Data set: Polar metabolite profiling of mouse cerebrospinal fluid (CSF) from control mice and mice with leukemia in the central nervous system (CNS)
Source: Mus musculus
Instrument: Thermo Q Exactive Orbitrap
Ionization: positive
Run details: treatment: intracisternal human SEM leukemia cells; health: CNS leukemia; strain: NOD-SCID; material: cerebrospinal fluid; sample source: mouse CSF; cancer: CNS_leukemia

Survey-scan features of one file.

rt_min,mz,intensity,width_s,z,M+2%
9.15,189.123,2.7e6,14,-,-
9.15,229.118,2.4e6,17,-,-
9.15,284.076,1.6e6,14,-,-
9.15,330.081,1.4e6,25,-,-
9.15,257.065,1.3e6,13,-,-
9.15,230.102,9.6e5,32,-,-
9.15,329.133,8.8e5,16,-,-
9.15,234.075,5.4e5,29,-,-
9.15,112.112,4.6e5,231,-,-
9.15,337.883,2.8e5,10,-,-
9.18,157.170,2.8e6,62,-,-
9.18,169.097,2.7e6,43,-,-
9.18,111.044,2.3e6,32,-,-
9.18,215.102,1.6e6,52,-,-
9.18,245.113,1.6e6,14,-,-
9.18,146.092,1.5e6,13,-,-
9.18,124.039,8.7e5,59,-,-
9.18,251.102,8.3e5,38,-,-
9.18,266.065,7.3e5,13,-,-
9.18,257.113,4.1e5,10,-,-
9.18,285.107,4.0e5,49,-,-
9.21,130.045,2.9e6,16,-,-
9.21,147.084,1.3e6,21,-,-
9.21,367.149,8.5e5,14,-,-
9.21,430.144,6.3e5,8,-,-
9.23,147.081,2.3e6,14,1,28
9.23,172.079,1.7e6,17,-,-
9.23,345.077,1.6e6,19,-,-
9.23,225.123,1.1e6,13,-,-
9.23,169.058,8.9e5,16,-,-
9.23,147.086,7.8e5,17,-,-
9.23,337.549,5.1e5,17,-,-
9.23,126.074,4.1e5,46,-,-
9.23,147.059,3.3e5,13,-,-
9.23,230.121,3.3e5,8,-,-
9.26,348.069,2.1e6,14,-,-
9.26,377.070,1.8e6,33,-,-
9.26,161.128,1.3e6,13,-,-
9.26,130.056,1.0e6,17,-,-
9.26,130.011,1.0e6,13,-,-
